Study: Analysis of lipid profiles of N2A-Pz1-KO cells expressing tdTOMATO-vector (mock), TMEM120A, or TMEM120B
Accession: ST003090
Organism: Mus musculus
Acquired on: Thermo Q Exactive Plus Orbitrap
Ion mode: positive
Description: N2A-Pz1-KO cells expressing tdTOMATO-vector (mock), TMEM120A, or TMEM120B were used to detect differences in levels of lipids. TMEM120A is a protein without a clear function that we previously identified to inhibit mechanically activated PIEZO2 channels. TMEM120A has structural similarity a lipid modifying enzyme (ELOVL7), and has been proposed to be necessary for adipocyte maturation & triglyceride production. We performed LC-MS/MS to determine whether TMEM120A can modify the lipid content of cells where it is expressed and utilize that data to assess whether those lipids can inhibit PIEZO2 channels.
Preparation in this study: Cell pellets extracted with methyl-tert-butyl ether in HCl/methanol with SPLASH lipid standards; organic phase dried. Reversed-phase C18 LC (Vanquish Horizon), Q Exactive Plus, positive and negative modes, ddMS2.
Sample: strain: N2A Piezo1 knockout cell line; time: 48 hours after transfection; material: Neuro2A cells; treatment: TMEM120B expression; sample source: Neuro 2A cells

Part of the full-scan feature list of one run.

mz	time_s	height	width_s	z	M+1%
368.3154	655	1.1e5	11	1	26
736.5115	655	8.0e4	26	-	-
436.3780	656	3.1e5	13	1	34
441.3333	656	1.4e5	15	1	42
1080.7970	656	1.2e5	9	1	46
424.3415	656	1.0e5	11	1	31
424.2816	656	3.3e5	11	-	-
568.4777	656	2.0e5	10	1	36
540.3231	656	1.3e5	14	1	44
355.2836	656	9.9e4	13	-	-
554.3389	657	1.3e5	11	1	39
433.3903	657	1.2e5	11	-	-
385.2940	657	9.2e4	11	-	-
453.2181	657	1.3e5	13	-	-
660.4224	657	8.3e4	10	1	27
725.5147	658	3.6e5	11	1	25
527.4022	658	1.8e5	11	2	80
386.3986	658	1.2e5	11	-	-
323.2941	658	8.9e4	10	-	-
1036.7707	659	1.0e5	12	-	-
402.3209	659	3.4e5	12	1	26
378.3571	659	1.6e5	15	-	-
348.2801	659	9.4e4	9	-	-
692.4849	660	8.2e5	11	1	37
504.4615	660	1.2e5	12	1	31
407.2763	660	2.4e5	11	-	-
708.5163	660	1.7e5	12	1	42
664.4537	660	9.1e4	14	-	-
373.2108	660	9.1e4	10	-	-
462.4146	661	2.7e5	12	-	-
746.4932	661	1.9e5	11	1	42
367.2028	661	9.2e4	11	-	-
323.2941	661	8.3e4	12	-	-
418.3600	662	2.7e5	11	1	15
582.3756	662	2.2e5	12	1	31
992.7443	662	1.4e5	11	1	46
303.2288	662	4.0e5	10	1	21
505.3889	662	1.5e5	11	2	67
465.3352	662	1.4e5	11	-	-
561.1388	662	1.3e5	14	-	-
599.1521	663	3.0e5	11	1	38
455.3336	663	1.4e5	13	-	-
460.3796	663	8.1e4	11	-	-
326.2140	664	1.3e5	11	-	-
407.2139	664	9.2e4	14	-	-
328.3204	664	3.6e5	12	1	20
678.2905	664	2.2e5	10	-	-
349.2106	664	1.8e5	11	-	-
343.2029	664	1.2e5	9	-	-
323.2768	665	4.1e5	10	-	-
576.1626	665	3.9e5	13	-	-
325.2108	665	6.4e5	12	-	-
664.2749	665	5.3e5	10	1	41
524.4514	665	1.9e5	11	-	-
313.3208	665	8.5e4	10	-	-
948.7180	666	1.6e5	10	-	-
483.3758	666	1.3e5	10	2	48
679.2940	666	8.4e4	11	-	-
708.4799	667	3.0e5	11	1	38
305.2441	667	1.7e5	7	1	18
301.2925	667	9.8e4	11	-	-
949.7213	667	9.3e4	8	1	32
608.3913	668	1.9e5	14	1	47
300.2892	668	2.0e5	10	-	-
574.3836	668	1.9e5	12	1	48
383.3148	669	1.1e5	17	-	-
718.5004	669	4.8e5	15	1	46
405.2969	669	1.9e5	14	-	-
362.3021	669	1.7e5	12	1	23
461.3629	669	8.9e4	12	2	57
406.3520	670	8.0e5	12	-	-
750.5268	670	5.0e5	25	1	50
771.6443	670	2.4e5	8	1	43
560.3703	670	1.3e5	21	-	-
411.3073	670	6.1e5	13	1	24
417.3678	670	4.3e5	16	-	-
355.2601	670	3.1e5	11	1	25
793.6263	670	2.4e5	8	-	-
353.3042	671	2.5e5	12	1	26
400.3415	671	2.3e5	14	-	-
444.3789	671	2.1e5	18	-	-
724.6049	671	2.0e5	10	-	-
904.6915	671	2.0e5	9	1	56
363.3654	671	1.8e5	12	-	-
348.3464	671	1.7e5	12	-	-
377.3365	671	1.2e5	11	-	-
361.3306	671	1.0e5	11	-	-
407.3554	671	2.2e5	10	-	-
480.4250	671	1.8e5	11	-	-
410.3140	671	1.2e5	19	-	-
421.2893	671	8.6e4	10	-	-
383.2932	672	2.4e5	12	1	25
794.6296	672	1.2e5	8	1	32
446.4029	672	8.8e4	9	-	-
724.5111	672	8.1e5	16	-	-
655.5836	672	7.9e5	9	1	43
362.3621	672	7.0e5	12	-	-
475.4372	672	2.8e5	12	-	-
336.3379	673	1.5e5	11	-	-
378.3378	673	1.0e5	9	-	-
